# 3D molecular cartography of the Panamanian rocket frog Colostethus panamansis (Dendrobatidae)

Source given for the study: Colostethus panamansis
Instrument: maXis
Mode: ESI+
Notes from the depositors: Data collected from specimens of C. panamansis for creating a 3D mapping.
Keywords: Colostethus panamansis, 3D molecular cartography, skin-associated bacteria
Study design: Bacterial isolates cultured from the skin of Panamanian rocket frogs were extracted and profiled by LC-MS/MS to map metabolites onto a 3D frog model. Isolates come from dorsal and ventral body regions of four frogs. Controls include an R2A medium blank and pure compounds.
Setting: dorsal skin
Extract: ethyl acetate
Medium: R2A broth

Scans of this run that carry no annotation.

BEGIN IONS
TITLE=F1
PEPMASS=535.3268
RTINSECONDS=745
136.063 34
139.085 43
155.026 33
185.038 47
209.081 41
251.192 36
253.025 35
254.241 43
271.272 33
280.301 47
281.293 172
282.278 731
283.285 103
284.027 55
299.302 74
300.308 48
341.320 81
435.199 39
449.198 43
476.435 33
477.322 68
535.323 999
END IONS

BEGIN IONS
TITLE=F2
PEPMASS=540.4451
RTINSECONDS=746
111.083 62
133.081 79
146.091 59
150.127 65
155.105 64
189.132 65
209.080 99
229.025 65
237.104 64
269.189 56
278.283 70
282.280 999
283.028 88
283.284 251
286.049 58
299.294 91
327.206 136
352.152 60
461.270 147
462.274 65
495.446 102
496.461 62
END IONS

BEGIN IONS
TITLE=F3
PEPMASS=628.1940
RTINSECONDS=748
167.053 122
207.032 60
223.064 554
224.065 133
225.043 449
226.043 96
267.000 121
268.979 69
281.052 135
285.009 445
286.011 157
299.062 680
300.061 191
301.060 71
303.019 100
355.070 999
356.072 352
357.066 210
359.027 259
360.031 109
371.101 160
373.083 90
END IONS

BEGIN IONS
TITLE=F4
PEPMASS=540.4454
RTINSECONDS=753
95.086 85
97.098 97
177.114 128
226.253 86
278.280 195
279.294 116
281.295 327
282.281 999
283.280 560
284.279 115
284.296 143
299.304 190
311.293 88
337.341 169
338.303 102
341.311 306
342.317 207
461.277 209
495.448 591
496.449 335
538.336 92
538.526 102
END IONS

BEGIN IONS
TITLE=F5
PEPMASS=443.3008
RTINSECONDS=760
153.148 79
163.143 103
179.101 78
180.070 76
189.087 67
195.096 84
195.141 63
209.081 66
215.151 64
240.045 65
270.214 71
328.234 69
338.109 74
380.222 137
385.293 236
397.247 100
399.235 67
405.286 68
422.369 65
425.087 67
441.318 118
443.297 999
END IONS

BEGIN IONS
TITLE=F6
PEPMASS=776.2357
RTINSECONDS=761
167.056 132
223.061 303
224.066 54
225.043 207
266.994 54
281.054 118
285.010 169
286.011 59
297.082 93
299.060 518
300.064 167
305.015 51
341.023 103
355.068 999
356.069 303
357.063 136
359.030 332
371.100 235
372.102 86
373.085 61
429.086 153
431.090 63
END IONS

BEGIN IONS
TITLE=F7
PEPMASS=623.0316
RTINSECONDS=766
125.988 47
267.955 39
287.945 43
289.942 45
290.924 57
309.955 37
311.949 43
329.958 57
331.956 126
351.962 90
352.941 37
393.972 181
413.982 63
415.972 163
455.982 203
457.983 66
475.990 196
477.988 344
540.006 777
541.011 101
558.018 240
623.032 999
END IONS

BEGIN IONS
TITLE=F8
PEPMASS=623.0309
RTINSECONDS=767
269.935 58
289.945 63
290.932 53
311.953 49
329.959 54
331.953 150
333.948 46
351.963 79
373.962 69
391.971 53
393.973 177
395.966 51
413.977 161
415.973 113
455.986 154
457.977 57
475.995 186
477.987 421
540.004 999
541.016 95
558.014 259
623.034 942
END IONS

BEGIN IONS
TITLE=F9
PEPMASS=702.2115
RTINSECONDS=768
167.055 111
223.059 456
224.062 109
225.044 196
281.050 118
285.010 307
286.014 98
297.083 103
299.061 470
300.064 152
341.010 89
355.069 999
356.068 310
357.066 108
359.023 387
360.037 85
371.099 322
372.095 82
373.094 180
429.085 270
430.083 119
563.501 172
END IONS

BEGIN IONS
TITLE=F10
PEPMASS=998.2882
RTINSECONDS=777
167.054 120
223.066 69
281.053 109
285.013 226
297.081 89
299.062 287
300.066 60
355.069 999
356.074 339
357.070 179
359.029 320
360.031 198
371.102 394
372.103 175
373.095 95
374.088 59
429.085 280
430.092 84
431.085 98
445.112 142
446.121 158
447.123 64
END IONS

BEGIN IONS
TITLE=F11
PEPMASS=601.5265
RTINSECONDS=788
164.069 81
167.116 69
181.132 72
191.044 85
191.145 84
214.990 67
215.006 85
221.138 68
222.993 77
247.096 77
267.188 67
294.104 71
302.161 66
331.952 73
337.120 72
346.292 89
477.277 81
484.147 76
537.010 67
554.236 74
599.443 78
601.525 999
END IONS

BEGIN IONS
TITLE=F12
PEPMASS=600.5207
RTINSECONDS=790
117.091 845
127.094 751
149.099 709
158.990 538
177.113 520
195.104 579
204.161 579
253.151 579
257.089 520
267.079 526
275.091 526
283.165 620
298.079 502
313.181 875
334.120 609
361.241 591
367.136 999
379.203 644
463.186 567
545.392 603
554.208 520
598.488 680
END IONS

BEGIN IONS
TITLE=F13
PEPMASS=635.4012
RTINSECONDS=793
156.951 86
163.078 76
170.080 97
181.991 69
270.129 81
270.167 75
273.121 64
325.079 63
375.163 67
393.123 62
424.105 67
433.325 271
433.418 64
434.336 115
461.213 82
487.357 123
577.372 108
577.440 999
578.447 538
579.462 91
619.291 72
633.395 96
END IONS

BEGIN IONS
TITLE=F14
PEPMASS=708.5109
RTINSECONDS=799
95.091 59
153.103 55
231.155 64
259.051 47
367.127 47
439.198 212
495.260 637
496.231 62
496.270 143
497.263 72
551.326 866
552.330 483
553.329 71
607.390 999
608.385 263
609.389 70
663.456 641
664.455 334
665.453 98
705.343 48
705.470 87
708.502 93
END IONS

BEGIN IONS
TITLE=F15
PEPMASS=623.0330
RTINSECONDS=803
98.069 53
248.982 67
265.994 66
287.941 60
289.947 87
292.925 62
308.941 70
331.952 154
335.158 66
351.953 86
371.967 86
373.961 86
393.968 201
395.964 140
415.970 106
455.985 203
457.981 55
475.993 194
477.987 179
540.009 752
558.015 248
623.032 999
END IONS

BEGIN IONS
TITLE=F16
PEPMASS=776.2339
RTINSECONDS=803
167.055 110
223.063 435
225.042 170
268.979 70
281.053 110
285.010 221
297.080 99
299.063 480
300.064 171
301.060 83
341.018 113
355.071 999
356.072 378
357.067 187
359.029 529
360.028 114
371.102 321
372.102 144
373.085 163
429.091 211
430.089 140
445.120 67
END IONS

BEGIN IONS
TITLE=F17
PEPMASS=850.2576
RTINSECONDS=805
223.062 262
225.042 121
281.052 118
283.037 71
285.010 129
299.062 295
300.068 122
303.013 86
341.013 79
355.068 999
356.071 361
357.062 224
359.031 348
361.037 97
371.104 475
372.107 157
373.081 129
373.108 112
374.083 75
429.095 210
430.092 107
445.123 110
END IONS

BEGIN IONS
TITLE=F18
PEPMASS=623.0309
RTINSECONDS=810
167.980 50
290.928 69
331.960 79
333.953 78
340.361 55
349.966 94
351.968 68
354.952 104
393.970 85
413.978 88
415.974 51
455.990 151
475.989 250
477.988 451
478.996 61
540.007 999
541.011 80
558.020 388
559.026 112
602.033 67
621.117 59
623.031 911
END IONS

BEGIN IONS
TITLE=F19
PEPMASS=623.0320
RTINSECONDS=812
125.994 132
287.944 84
289.940 102
299.064 70
329.961 104
331.954 138
349.963 146
351.961 105
353.951 85
374.958 83
393.967 128
395.967 80
413.992 173
455.995 206
475.994 230
477.990 361
540.008 993
541.018 154
542.008 75
558.019 240
621.411 84
623.039 999
END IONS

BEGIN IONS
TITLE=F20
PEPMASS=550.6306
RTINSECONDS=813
97.067 70
101.071 60
116.990 51
135.089 51
139.020 60
161.024 74
237.110 58
241.101 54
249.132 63
271.077 64
311.300 53
357.050 63
359.035 64
363.281 59
369.117 54
435.214 56
453.094 81
463.125 58
466.106 58
476.199 59
517.332 57
550.625 999
END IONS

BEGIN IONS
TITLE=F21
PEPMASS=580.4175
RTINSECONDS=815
97.108 74
170.086 60
193.085 58
209.116 93
237.113 105
282.283 128
296.258 170
299.192 63
310.314 111
311.325 103
313.280 69
324.283 140
365.266 64
380.240 149
433.327 83
459.189 60
475.390 63
537.264 88
562.409 148
577.436 158
578.437 134
580.418 999
END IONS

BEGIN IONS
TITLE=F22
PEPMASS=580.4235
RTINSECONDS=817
112.116 58
115.084 105
119.081 69
132.105 62
153.067 66
207.101 64
209.117 164
237.114 132
238.115 87
255.116 81
263.194 57
270.023 62
282.279 64
299.310 86
311.318 83
380.226 184
381.244 110
513.186 72
558.517 71
577.445 92
578.432 62
580.420 999
END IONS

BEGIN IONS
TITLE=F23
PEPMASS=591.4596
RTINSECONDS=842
125.091 75
133.101 74
159.007 63
173.073 79
174.056 68
221.159 83
233.228 67
273.029 95
327.330 63
365.264 70
379.278 165
433.326 168
434.339 64
445.199 66
447.335 63
489.130 71
524.387 65
532.174 81
588.555 116
589.305 65
589.715 63
591.461 999
END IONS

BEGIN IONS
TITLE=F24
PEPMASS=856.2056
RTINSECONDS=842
226.066 90
227.036 84
285.012 161
299.068 146
300.052 158
301.062 191
305.016 123
342.016 87
355.069 254
356.064 173
357.070 345
358.066 121
359.022 89
360.022 85
361.021 244
371.108 136
373.086 164
374.085 121
430.090 87
431.096 97
447.120 90
856.209 999
END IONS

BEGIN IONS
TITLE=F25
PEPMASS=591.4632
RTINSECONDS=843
121.089 92
170.070 60
196.017 71
246.085 67
270.084 58
276.126 58
299.992 135
335.226 65
357.019 71
379.288 256
382.134 58
431.095 65
433.319 110
434.319 69
447.335 113
448.342 71
488.425 63
521.224 63
525.159 74
588.555 186
589.356 88
591.466 999
END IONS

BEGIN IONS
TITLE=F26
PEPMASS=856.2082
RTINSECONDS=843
167.056 339
226.949 118
247.020 130
300.062 172
301.062 119
303.064 149
355.068 287
356.069 252
357.063 356
358.062 133
359.033 154
360.033 144
371.098 200
372.096 149
373.099 232
431.080 199
433.090 133
447.119 121
447.875 156
523.150 136
853.532 123
856.205 999
END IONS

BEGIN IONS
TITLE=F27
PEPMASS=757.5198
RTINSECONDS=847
123.047 49
175.132 112
186.129 49
216.923 94
226.949 108
251.029 47
291.211 64
299.994 52
311.013 61
358.849 48
362.909 54
411.079 48
425.136 64
429.282 65
460.982 49
493.931 51
572.667 45
590.163 49
619.067 96
691.502 75
754.454 60
757.521 999
END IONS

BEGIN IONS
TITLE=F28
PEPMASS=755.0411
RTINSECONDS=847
132.989 709
137.132 566
175.135 999
186.119 822
189.048 467
216.924 562
226.952 757
233.169 969
251.039 501
255.172 454
273.174 450
299.990 558
410.033 476
419.264 532
422.896 454
500.962 471
589.225 441
603.407 441
616.931 454
620.186 571
753.419 450
753.536 528
END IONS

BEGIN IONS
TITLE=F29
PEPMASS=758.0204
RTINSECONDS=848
117.092 59
175.132 79
176.075 43
216.922 149
218.916 54
261.145 42
272.962 45
302.984 40
352.899 92
354.895 52
362.929 66
414.980 56
420.884 123
425.936 43
554.507 45
593.337 41
602.190 40
621.040 40
621.400 57
691.518 67
754.514 44
758.019 999
END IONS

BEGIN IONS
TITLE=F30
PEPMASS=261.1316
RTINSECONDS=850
124.086 68
133.035 51
149.121 58
160.086 54
161.096 54
162.100 68
165.093 66
180.107 55
186.044 53
202.132 82
205.089 68
208.181 46
244.147 54
246.247 74
259.258 62
261.130 999
END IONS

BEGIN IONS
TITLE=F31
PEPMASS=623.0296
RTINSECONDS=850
158.963 197
216.925 454
226.928 152
226.953 733
251.029 128
289.938 246
299.989 186
331.961 167
352.896 104
352.967 91
353.958 90
391.938 89
393.970 124
395.974 134
415.975 259
455.998 149
475.990 206
477.995 204
540.012 736
541.008 211
558.020 327
623.034 999
END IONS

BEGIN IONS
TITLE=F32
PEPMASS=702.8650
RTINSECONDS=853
158.965 225
226.952 999
227.957 33
294.937 88
362.928 151
430.918 74
END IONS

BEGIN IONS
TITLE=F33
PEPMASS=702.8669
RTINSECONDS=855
158.964 220
226.951 999
227.955 31
362.923 136
430.915 72
END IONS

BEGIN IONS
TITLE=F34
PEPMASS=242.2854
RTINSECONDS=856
106.065 78
107.055 80
108.076 97
113.067 106
126.092 115
142.073 86
147.085 120
150.104 91
152.088 86
171.084 87
185.113 84
186.102 79
187.110 96
196.105 80
197.097 89
198.226 117
200.095 135
202.142 91
216.159 91
226.128 159
229.152 97
242.285 999
END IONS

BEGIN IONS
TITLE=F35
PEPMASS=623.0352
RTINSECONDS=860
269.938 48
289.942 94
311.949 50
329.949 50
331.952 97
333.952 38
351.960 86
391.970 40
393.970 184
413.975 118
415.973 138
455.987 171
457.984 41
475.998 143
477.991 309
478.987 53
496.007 42
540.009 778
541.015 108
558.020 292
559.011 55
623.031 999
END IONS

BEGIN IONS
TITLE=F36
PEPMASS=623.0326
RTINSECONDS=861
287.946 55
289.943 57
291.941 55
331.954 148
333.945 64
351.959 96
353.952 62
373.968 51
391.971 56
393.970 260
413.971 141
415.971 133
455.987 192
457.987 64
475.993 200
476.993 59
477.991 424
478.980 85
540.007 896
541.007 122
558.016 282
623.032 999
END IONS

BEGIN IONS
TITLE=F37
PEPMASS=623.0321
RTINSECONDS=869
125.993 35
269.938 35
289.943 61
290.925 43
291.940 44
329.957 42
331.954 118
351.962 96
352.946 44
353.955 37
393.970 215
413.978 120
415.973 104
455.990 133
457.984 66
475.993 214
477.989 265
478.995 34
540.006 802
541.011 79
558.016 237
623.032 999
END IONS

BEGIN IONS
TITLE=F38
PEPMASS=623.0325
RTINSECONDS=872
125.992 48
287.944 64
289.940 64
331.953 120
333.949 49
351.960 93
353.957 65
373.961 44
393.968 210
395.968 59
413.977 114
415.972 125
455.988 214
457.981 51
475.993 226
477.989 371
478.987 49
540.005 857
541.007 117
558.016 286
559.023 42
623.033 999
END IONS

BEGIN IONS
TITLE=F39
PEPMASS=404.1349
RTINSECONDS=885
97.031 110
98.983 167
136.062 999
137.061 167
152.062 72
176.993 67
213.016 115
221.126 71
226.942 80
237.955 125
241.965 77
245.005 77
251.947 82
257.971 80
275.097 70
283.105 80
296.985 77
297.993 74
359.144 76
369.146 70
388.125 102
395.960 81
END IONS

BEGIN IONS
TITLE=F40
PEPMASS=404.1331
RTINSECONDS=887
110.026 52
112.029 46
118.085 46
131.051 47
136.062 999
137.064 144
143.115 46
146.034 54
152.055 56
158.996 53
178.071 58
181.130 46
181.968 46
185.011 51
202.083 69
213.016 106
307.915 51
311.950 78
325.250 48
349.996 47
357.218 45
404.131 63
END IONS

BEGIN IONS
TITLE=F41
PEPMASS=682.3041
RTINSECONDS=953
116.072 59
155.079 52
204.085 77
232.123 58
284.217 54
302.128 72
387.074 69
435.196 53
485.357 58
500.260 50
540.011 120
541.885 50
558.015 74
582.255 80
591.915 55
599.829 55
612.822 52
615.253 50
622.027 999
623.030 219
634.057 65
666.774 62
END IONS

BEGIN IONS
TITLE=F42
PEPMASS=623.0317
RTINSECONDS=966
125.991 44
269.937 51
287.947 51
289.942 71
331.954 114
333.950 41
351.960 101
353.958 44
373.967 47
393.972 220
411.979 43
413.977 142
415.973 166
455.988 199
457.987 64
475.994 235
477.991 377
478.990 49
540.006 957
541.009 105
558.018 333
623.033 999
END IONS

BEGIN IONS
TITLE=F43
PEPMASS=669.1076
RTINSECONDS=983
111.044 75
112.055 87
152.058 100
173.095 84
200.079 76
201.090 71
214.092 71
227.160 84
241.159 81
325.943 79
366.089 76
428.683 77
478.410 112
495.230 70
518.887 82
534.511 95
540.007 106
576.232 86
591.998 100
622.028 999
623.034 240
623.406 87
END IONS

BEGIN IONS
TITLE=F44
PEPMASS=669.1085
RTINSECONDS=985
112.049 172
150.052 54
152.054 186
185.071 54
244.941 72
269.949 55
281.027 56
284.126 53
312.126 59
324.060 91
336.938 48
398.137 52
420.082 65
427.981 50
446.815 50
463.890 52
533.989 52
554.052 55
558.017 56
622.030 999
623.034 101
635.299 50
END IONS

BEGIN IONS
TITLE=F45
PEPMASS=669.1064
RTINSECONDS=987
112.052 339
112.073 81
115.042 77
130.049 72
152.055 113
189.043 72
222.148 74
238.086 118
246.077 86
301.122 74
420.078 175
477.988 72
491.212 72
495.663 82
526.211 100
540.024 188
552.312 81
622.021 999
622.115 72
623.007 85
623.066 105
624.019 72
END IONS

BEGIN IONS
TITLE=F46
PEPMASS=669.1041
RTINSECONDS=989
112.010 54
112.050 385
136.061 67
159.065 58
173.134 63
225.046 78
230.065 53
246.063 55
300.092 69
404.023 66
415.964 71
420.082 147
434.192 55
456.217 71
464.253 62
511.673 57
515.054 66
539.990 101
558.016 71
622.027 999
622.367 53
623.032 294
END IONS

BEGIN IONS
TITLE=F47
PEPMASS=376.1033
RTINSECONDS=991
97.028 71
112.049 113
136.062 999
137.044 130
152.059 59
155.104 67
160.969 58
163.042 58
164.990 87
213.005 67
218.934 60
230.096 55
239.029 77
240.145 53
252.126 63
256.083 76
256.965 68
284.136 78
320.928 78
337.086 78
359.856 55
373.116 81
END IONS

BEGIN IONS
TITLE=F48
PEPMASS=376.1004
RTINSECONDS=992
98.062 58
127.008 112
136.061 999
137.006 106
137.065 75
142.080 60
144.063 76
149.066 141
152.093 68
165.035 61
166.083 70
169.069 70
195.051 62
209.096 55
213.016 64
223.038 72
282.105 61
295.005 56
315.057 61
326.852 72
333.996 58
368.725 60
END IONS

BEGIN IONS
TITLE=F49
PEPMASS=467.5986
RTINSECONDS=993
97.029 94
98.035 44
112.050 205
152.055 438
153.061 83
164.924 41
171.046 38
178.072 228
185.071 40
190.073 208
193.049 45
200.032 35
208.081 224
209.096 67
236.078 80
237.084 53
254.088 999
255.091 139
256.090 42
256.118 33
287.147 35
309.033 33
END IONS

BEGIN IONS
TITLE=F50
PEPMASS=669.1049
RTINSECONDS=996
97.032 111
107.057 40
112.050 243
140.092 48
152.054 76
227.066 42
233.136 50
260.078 41
302.096 52
393.111 49
420.080 144
421.087 71
437.164 42
455.241 44
477.996 60
498.654 43
531.446 44
540.021 60
559.006 41
622.028 999
623.047 54
624.023 66
END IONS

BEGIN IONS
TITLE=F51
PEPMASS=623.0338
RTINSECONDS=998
269.937 38
287.948 40
289.941 62
291.939 40
331.953 95
333.949 46
351.961 77
393.971 198
413.977 131
415.973 112
455.987 168
457.981 55
475.994 194
477.991 356
540.007 864
541.008 95
558.016 301
623.033 999
END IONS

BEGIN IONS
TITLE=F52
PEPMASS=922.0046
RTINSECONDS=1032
136.061 67
152.961 67
174.038 68
188.109 70
197.128 116
240.096 59
325.051 61
386.049 97
466.981 98
499.992 73
510.948 70
525.065 67
671.090 59
671.924 82
758.283 55
769.145 69
922.007 999
END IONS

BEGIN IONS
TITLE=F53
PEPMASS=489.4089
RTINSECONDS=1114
103.121 65
126.015 69
127.052 65
131.065 66
170.049 90
197.129 64
206.154 61
212.121 57
219.074 62
286.134 63
303.133 68
317.160 57
352.999 57
359.181 59
386.310 58
387.269 61
401.192 77
426.329 87
444.352 999
445.354 176
446.343 276
489.410 500
END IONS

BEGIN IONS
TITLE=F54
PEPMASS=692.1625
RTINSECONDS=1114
229.119 94
236.074 121
254.087 999
255.089 152
284.090 81
301.078 82
335.170 86
342.159 87
349.104 110
361.679 85
390.056 86
432.101 82
432.221 89
442.201 86
508.149 98
549.494 322
550.487 163
551.492 102
556.019 83
567.704 85
622.031 298
623.028 110
END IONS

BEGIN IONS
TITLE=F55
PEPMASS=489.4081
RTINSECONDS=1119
109.000 113
119.085 70
152.056 105
159.112 75
186.989 72
202.117 75
211.138 70
233.122 78
237.128 84
245.135 68
260.040 77
308.156 95
426.332 73
427.336 131
428.135 81
429.179 75
433.240 67
444.349 999
445.345 252
446.340 295
487.253 72
489.405 422
END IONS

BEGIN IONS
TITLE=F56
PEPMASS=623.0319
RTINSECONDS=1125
269.937 60
287.946 49
289.944 64
329.958 42
331.954 108
351.960 74
353.956 48
373.966 48
393.970 213
395.965 48
413.976 163
415.973 135
455.988 224
457.982 70
475.993 238
477.989 369
478.991 48
540.006 948
541.009 127
558.016 335
559.023 41
623.032 999
END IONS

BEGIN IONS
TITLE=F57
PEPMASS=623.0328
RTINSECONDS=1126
125.990 48
269.938 54
287.949 45
289.943 52
291.936 46
309.949 50
331.953 137
351.959 90
353.957 52
373.962 45
393.970 254
413.979 137
415.972 146
455.987 199
457.979 58
475.993 279
477.989 371
478.986 52
540.007 999
541.007 123
558.017 349
623.031 957
END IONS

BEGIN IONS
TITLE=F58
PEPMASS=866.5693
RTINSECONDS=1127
109.103 88
151.075 137
152.070 187
188.091 238
220.039 348
241.054 79
243.124 116
268.056 107
274.039 84
314.111 78
356.130 80
371.165 86
419.119 89
427.199 82
431.198 81
469.165 82
482.007 84
563.446 105
563.507 999
564.509 480
734.391 85
782.496 115
END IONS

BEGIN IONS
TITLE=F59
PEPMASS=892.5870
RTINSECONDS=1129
109.099 74
188.092 165
189.090 91
195.171 70
220.035 102
268.057 69
272.081 64
286.069 152
339.127 64
339.251 63
399.144 66
493.998 68
500.073 100
549.481 72
562.205 62
576.260 63
589.461 75
589.518 999
590.521 355
775.411 73
808.542 93
831.401 70
END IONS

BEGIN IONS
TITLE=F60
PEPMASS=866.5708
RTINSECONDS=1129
95.085 53
136.065 58
152.063 99
188.097 107
220.041 104
233.223 64
242.291 83
269.107 58
347.026 47
363.063 50
364.220 54
431.158 63
504.102 52
505.846 49
563.508 999
564.502 449
565.492 153
592.239 47
608.195 49
618.290 50
622.018 95
848.565 53
END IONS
